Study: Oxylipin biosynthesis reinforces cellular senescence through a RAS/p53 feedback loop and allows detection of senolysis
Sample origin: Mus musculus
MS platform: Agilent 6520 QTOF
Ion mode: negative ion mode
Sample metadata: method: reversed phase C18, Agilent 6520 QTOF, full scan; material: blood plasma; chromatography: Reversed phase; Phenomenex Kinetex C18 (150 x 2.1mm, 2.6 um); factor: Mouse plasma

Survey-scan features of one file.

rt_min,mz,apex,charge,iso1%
31.72,989.830,1.1e3,-,-
31.72,762.707,1.0e3,-,-
31.73,807.607,2.5e3,-,-
31.73,748.637,2.2e3,1,69
31.73,873.710,2.2e3,-,-
31.73,215.142,2.1e3,-,-
31.73,693.595,2.0e3,-,-
31.73,933.765,1.6e3,-,-
31.73,859.780,1.5e3,-,-
31.73,770.374,1.4e3,-,-
31.73,595.483,1.2e3,-,-
31.75,825.623,2.2e3,1,71
31.75,793.647,1.1e3,-,-
31.77,790.542,2.3e3,-,-
31.77,211.133,1.9e3,-,-
31.77,165.091,1.8e3,-,-
31.77,311.974,1.7e3,-,-
31.77,709.942,1.1e3,-,-
31.78,381.367,2.4e3,-,-
31.78,735.614,2.0e3,-,-
31.78,273.135,1.9e3,-,-
31.78,977.783,1.7e3,-,-
31.78,733.645,1.6e3,-,-
31.78,959.812,1.6e3,-,-
31.78,231.127,1.4e3,-,-
31.78,1003.805,1.4e3,-,-
31.80,804.465,1.6e3,-,-
31.80,241.212,1.3e3,-,-
31.80,1059.876,1.2e3,-,-
31.80,947.810,1.2e3,-,-
31.80,665.556,1.0e3,-,-
31.80,1087.875,9.6e2,-,-
31.82,159.068,2.3e3,-,-
31.82,563.525,1.8e3,-,-
31.82,121.064,1.7e3,-,-
31.82,676.634,1.6e3,-,-
31.82,1112.978,1.4e3,-,-
31.82,167.102,1.4e3,-,-
31.82,179.138,1.2e3,-,-
31.83,975.820,2.1e3,-,-
31.83,779.619,1.9e3,-,-
31.83,591.570,1.9e3,-,-
31.83,909.683,1.7e3,-,-
31.83,828.632,1.6e3,-,-
31.83,441.277,1.5e3,-,-
31.83,963.767,1.5e3,-,-
31.83,623.483,1.4e3,-,-
31.83,867.624,1.3e3,-,-
31.83,1089.873,1.1e3,-,-
31.83,1121.920,1.1e3,-,-
31.85,151.108,1.6e3,-,-
31.85,891.746,1.3e3,-,-
31.85,169.156,1.1e3,-,-
31.87,507.477,2.3e3,-,-
31.87,171.066,2.3e3,-,-
31.87,171.098,2.2e3,-,-
31.87,157.050,1.8e3,-,-
31.87,731.651,1.8e3,-,-
31.87,174.968,1.6e3,-,-
31.87,452.457,1.6e3,-,-
31.87,787.706,1.0e3,-,-
31.87,963.794,1.0e3,-,-
31.87,991.832,1.0e3,-,-
31.87,1001.831,9.1e2,-,-
31.87,550.523,8.8e2,-,-
31.88,880.510,2.4e3,-,-
31.88,593.528,1.4e3,-,-
31.88,1073.879,1.3e3,-,-
31.88,769.557,1.1e3,-,-
31.90,465.449,2.5e3,-,-
31.90,634.613,2.0e3,-,-
31.90,661.610,2.0e3,-,-
31.90,763.672,1.7e3,-,-
31.90,151.039,1.6e3,-,-
31.90,775.681,1.5e3,-,-
31.90,181.085,1.4e3,-,-
31.90,709.606,1.4e3,-,-
31.90,689.614,1.3e3,-,-
31.90,1005.822,1.0e3,-,-
31.90,904.785,8.3e2,-,-
31.92,771.657,2.3e3,-,-
31.92,748.399,1.6e3,-,-
31.92,691.613,1.5e3,1,66
31.92,707.586,1.1e3,-,-
31.92,889.766,1.1e3,-,-
31.93,418.325,2.1e3,-,-
31.93,293.176,2.0e3,-,-
31.93,921.750,1.7e3,-,-
31.93,301.159,1.6e3,-,-
31.93,991.808,1.5e3,-,-
31.93,908.545,1.4e3,-,-
31.93,1001.794,1.4e3,-,-
31.93,619.280,1.3e3,-,-
31.93,1075.858,1.2e3,-,-
31.93,1103.913,9.7e2,-,-
31.95,282.252,1.4e3,-,-
31.95,157.118,1.3e3,-,-
31.97,325.238,2.0e3,-,-
31.97,761.692,1.9e3,-,-
31.97,425.344,1.5e3,-,-
31.97,101.021,1.5e3,-,-
31.97,133.052,1.4e3,-,-
31.97,131.035,1.2e3,-,-
31.97,619.573,1.0e3,-,-
31.97,617.542,9.6e2,-,-
31.98,859.623,2.2e3,-,-
31.98,877.743,2.0e3,-,-
31.98,593.503,1.7e3,-,-
31.98,579.518,1.6e3,-,-
31.98,516.407,1.6e3,-,-
31.98,607.515,1.4e3,-,-
31.98,409.323,1.4e3,-,-
31.98,993.777,1.2e3,-,-
31.98,495.406,1.2e3,-,-
31.98,1019.807,1.2e3,-,-
32.00,139.109,2.5e3,-,-
32.00,297.239,2.5e3,-,-
32.00,185.083,2.0e3,-,-
32.00,748.643,1.9e3,-,-
32.00,733.672,1.8e3,-,-
32.00,773.653,1.7e3,-,-
32.00,165.125,1.5e3,-,-
32.00,227.196,1.4e3,-,-
32.00,742.535,1.4e3,-,-
32.00,703.621,1.3e3,-,-
32.00,149.010,1.2e3,-,-
32.00,662.624,9.5e2,-,-
32.00,946.827,8.2e2,-,-
32.02,633.606,2.4e3,-,-
32.02,109.065,2.3e3,-,-
32.02,1055.946,2.3e3,-,-
32.02,165.089,1.6e3,-,-
32.02,167.139,1.6e3,-,-
32.02,688.553,1.4e3,-,-
32.02,1017.840,1.3e3,-,-
32.02,995.077,1.3e3,-,-
32.02,847.744,1.1e3,-,-
32.04,805.637,2.0e3,-,-
32.04,355.222,1.5e3,-,-
32.04,514.894,1.2e3,-,-
32.04,1023.792,1.2e3,-,-
32.04,664.605,9.3e2,-,-
32.05,507.472,2.3e3,-,-
32.05,859.771,1.4e3,-,-
32.05,791.692,1.2e3,-,-
32.05,887.746,1.1e3,-,-
32.05,368.358,1.1e3,-,-
32.05,819.691,9.9e2,-,-
32.05,193.153,9.0e2,-,-
32.07,492.328,2.5e3,-,-
32.07,675.638,2.1e3,-,-
32.07,123.080,2.0e3,-,-
32.07,181.156,1.8e3,-,-
32.07,118.059,1.0e3,-,-
32.07,114.063,1.0e3,-,-
32.07,1057.916,9.6e2,-,-
32.07,748.401,9.4e2,-,-
32.09,905.647,2.0e3,-,-
32.09,961.809,1.8e3,-,-
32.09,693.592,1.8e3,-,-
32.09,498.915,1.7e3,-,-
32.09,975.811,1.6e3,-,-
32.09,618.288,1.6e3,-,-
32.09,1089.850,1.3e3,-,-
32.09,285.269,1.2e3,-,-
32.10,221.155,2.4e3,-,-
32.10,159.071,2.3e3,-,-
32.10,777.669,2.3e3,-,-
32.10,691.603,1.6e3,-,-
32.10,772.655,1.6e3,-,-
32.10,1075.892,1.2e3,-,-
32.12,759.706,2.4e3,-,-
32.12,479.459,2.2e3,-,-
32.12,437.412,2.1e3,-,-
32.12,761.702,2.0e3,-,-
32.12,493.447,1.6e3,-,-
32.12,147.070,1.3e3,-,-
32.12,508.474,1.2e3,-,-
32.12,135.080,1.1e3,-,-
32.12,209.183,1.0e3,-,-
32.12,793.663,9.7e2,-,-
32.12,1007.815,9.6e2,-,-
32.14,748.638,2.5e3,-,-
32.14,321.178,2.4e3,-,-
32.14,936.574,2.4e3,-,-
32.14,241.142,2.3e3,-,-
32.14,215.137,2.0e3,-,-
32.14,257.938,1.6e3,-,-
32.14,826.617,1.5e3,-,-
32.14,705.619,1.5e3,-,-
32.14,165.042,1.4e3,-,-
32.14,802.610,1.3e3,-,-
32.14,841.969,1.2e3,-,-
32.14,990.805,1.2e3,-,-
32.14,1133.903,1.1e3,-,-
32.14,960.819,1.0e3,-,-
32.14,637.533,9.9e2,-,-
32.15,577.535,1.8e3,-,-
32.15,829.644,1.5e3,-,-
32.15,676.638,1.5e3,-,-
32.15,714.610,1.3e3,-,-
32.17,157.050,2.3e3,-,-
32.17,381.351,2.1e3,-,-
32.17,211.135,2.1e3,-,-
32.17,452.455,1.5e3,-,-
32.17,135.046,1.1e3,-,-
32.19,825.632,2.2e3,-,-
32.19,809.653,1.7e3,-,-
32.19,977.784,1.7e3,-,-
32.19,828.634,1.6e3,-,-
32.19,903.756,1.5e3,-,-
32.19,1077.889,1.2e3,-,-
32.19,273.141,1.1e3,-,-
32.20,167.101,1.3e3,-,-
32.22,279.233,1.9e3,-,-
32.22,777.689,1.8e3,-,-
32.22,365.332,1.3e3,-,-
32.24,297.238,2.2e3,-,-
32.24,749.645,2.1e3,-,-
32.24,1005.796,1.6e3,-,-
32.24,1003.805,1.4e3,-,-
32.24,533.388,1.4e3,-,-
32.24,837.640,1.3e3,-,-
32.24,1045.844,1.2e3,-,-
32.25,181.155,1.5e3,-,-
32.25,831.742,1.4e3,-,-
32.25,763.660,1.4e3,-,-
32.25,997.076,1.2e3,-,-
32.25,282.251,1.1e3,-,-
32.25,1003.825,1.1e3,-,-
32.27,593.123,1.5e3,-,-
32.27,947.810,1.1e3,-,-
32.29,873.718,1.9e3,-,-
32.29,961.796,1.5e3,-,-
32.29,849.691,1.2e3,-,-
32.29,1073.870,1.2e3,-,-
32.29,733.648,1.1e3,-,-
32.29,709.941,1.0e3,-,-
32.30,1121.966,1.2e3,-,-
32.30,873.732,1.2e3,-,-
32.30,594.123,1.1e3,-,-
32.32,409.402,1.9e3,-,-
32.32,151.074,1.6e3,-,-
32.32,677.613,1.6e3,1,55
32.32,593.513,1.5e3,-,-
32.32,779.652,1.1e3,-,-
32.32,793.665,1.1e3,-,-
32.32,131.034,9.7e2,-,-
32.32,337.245,8.3e2,-,-
32.34,628.521,2.3e3,-,-
32.34,679.572,2.2e3,-,-
32.34,772.651,1.9e3,-,-
32.34,860.517,1.8e3,-,-
32.34,891.737,1.8e3,-,-
32.34,863.755,1.6e3,-,-
32.34,951.719,1.3e3,-,-
32.34,953.757,1.2e3,-,-
32.34,957.794,1.1e3,-,-
32.34,1017.839,1.0e3,-,-
32.34,1119.870,9.9e2,-,-
32.35,633.614,2.0e3,-,-
32.35,143.103,1.8e3,-,-
32.35,101.023,1.6e3,-,-
32.37,692.349,2.2e3,1,48
32.37,607.524,1.5e3,-,-
32.37,645.581,1.4e3,-,-
32.37,1112.981,1.3e3,-,-
32.37,509.418,9.3e2,-,-
32.37,1015.852,7.8e2,-,-
32.39,200.120,2.4e3,-,-
32.39,877.720,1.9e3,-,-
32.39,989.808,1.6e3,-,-
32.39,975.816,1.5e3,-,-
32.39,247.121,1.4e3,-,-
32.39,894.551,1.4e3,-,-
32.39,1019.801,1.4e3,-,-
32.39,1105.898,1.3e3,-,-
32.39,959.817,1.3e3,-,-
32.39,1103.902,1.1e3,-,-
32.39,949.774,1.1e3,-,-
32.41,771.656,2.4e3,-,-
32.41,171.100,2.0e3,-,-
32.41,321.181,1.7e3,-,-
32.41,861.758,1.4e3,-,-
32.41,605.558,1.4e3,-,-
32.42,620.598,2.3e3,-,-
32.42,325.234,2.1e3,-,-
32.42,763.676,1.5e3,-,-
32.42,702.557,1.4e3,-,-
32.42,906.645,1.2e3,-,-
32.42,995.074,1.0e3,-,-
32.44,825.632,2.1e3,-,-
32.44,623.481,1.7e3,-,-
32.44,939.716,1.4e3,-,-
32.44,1003.821,1.4e3,-,-
32.44,487.395,1.4e3,-,-
32.44,764.641,1.3e3,-,-
32.44,1047.831,1.3e3,-,-
32.44,1089.869,1.2e3,-,-
32.44,250.144,9.5e2,-,-
32.46,297.242,2.5e3,-,-
32.46,211.132,2.3e3,-,-
32.46,961.834,1.2e3,-,-
32.46,149.010,1.1e3,-,-
32.46,1005.832,1.0e3,-,-
32.46,1091.906,9.0e2,-,-
32.46,762.671,8.7e2,-,-
32.46,1087.896,8.3e2,-,-
32.46,906.774,8.0e2,-,-
32.46,851.661,8.0e2,-,-
32.47,1055.945,2.0e3,-,-
32.47,674.639,1.6e3,-,-
32.47,107.050,9.2e2,-,-
32.47,592.559,8.9e2,-,-
32.49,418.327,1.9e3,-,-
32.49,816.557,1.8e3,-,-
32.49,231.124,1.5e3,-,-
32.49,693.579,1.5e3,-,-
32.49,273.138,1.5e3,-,-
32.49,1119.891,1.2e3,-,-
32.49,221.106,1.1e3,-,-
32.49,245.137,9.9e2,-,-
32.51,765.605,1.3e3,-,-
32.51,989.835,1.3e3,-,-
32.51,282.252,1.1e3,-,-
32.51,1001.848,8.8e2,-,-
32.52,577.529,1.6e3,-,-
32.52,81.035,1.6e3,-,-
32.52,703.623,1.4e3,-,-
32.52,777.681,1.3e3,-,-
32.52,1112.973,1.2e3,-,-
32.54,947.784,1.5e3,-,-
32.54,1031.844,1.2e3,-,-
32.54,285.268,1.1e3,-,-
32.56,159.068,2.3e3,-,-
32.56,549.529,1.8e3,-,-
32.56,748.403,1.5e3,-,-
32.56,635.585,1.1e3,-,-
32.56,1021.819,8.7e2,-,-
32.57,633.605,2.1e3,-,-
32.57,677.605,1.5e3,-,-
32.57,131.035,1.4e3,-,-
32.57,790.551,1.4e3,-,-
32.57,645.586,1.3e3,-,-
32.57,975.837,1.0e3,-,-
32.57,165.053,8.5e2,-,-
32.57,848.740,8.5e2,-,-
32.59,498.916,1.8e3,-,-
32.59,735.622,1.7e3,-,-
32.59,239.064,1.5e3,-,-
32.59,828.643,1.5e3,-,-
32.59,991.807,1.4e3,-,-
32.59,1039.770,1.3e3,-,-
32.59,863.772,1.3e3,-,-
32.59,961.814,1.3e3,-,-
32.59,1003.810,1.1e3,-,-
32.59,1065.815,1.1e3,-,-
32.59,1105.879,1.1e3,-,-
32.59,709.947,8.9e2,-,-
32.61,85.064,2.1e3,-,-
32.61,184.178,1.9e3,-,-
32.61,267.190,1.6e3,-,-
32.61,84.012,1.6e3,-,-
32.61,873.717,1.5e3,-,-
32.61,833.742,1.0e3,-,-
32.62,174.967,1.7e3,-,-
32.62,702.568,1.5e3,-,-
32.62,135.045,1.3e3,-,-
32.62,118.059,1.2e3,-,-
32.62,121.064,1.2e3,-,-
32.62,676.644,1.1e3,-,-
32.64,843.587,2.4e3,-,-
32.64,777.657,2.2e3,-,-
32.64,889.759,1.7e3,-,-
32.64,827.611,1.7e3,-,-
32.64,668.141,1.5e3,-,-
32.64,721.564,1.4e3,-,-
32.64,607.532,1.3e3,-,-
32.64,765.605,1.2e3,-,-
32.64,841.967,1.2e3,-,-
32.64,835.670,1.1e3,-,-
32.64,1091.875,1.1e3,-,-
32.64,933.772,1.1e3,-,-
32.66,748.629,2.0e3,-,-
32.66,493.458,1.8e3,-,-
32.66,825.634,1.6e3,-,-
32.66,789.666,1.2e3,-,-
32.66,763.674,1.2e3,-,-
32.66,466.461,1.1e3,-,-
32.66,411.314,1.0e3,-,-
32.66,592.565,1.0e3,-,-
32.66,631.577,8.1e2,-,-
32.67,195.134,2.5e3,-,-
32.67,139.108,2.4e3,-,-
32.67,804.595,2.1e3,-,-
32.67,227.162,1.6e3,-,-
32.67,959.834,1.3e3,-,-
32.67,1121.959,1.2e3,-,-
32.67,432.340,1.0e3,-,-
32.67,732.670,9.8e2,-,-
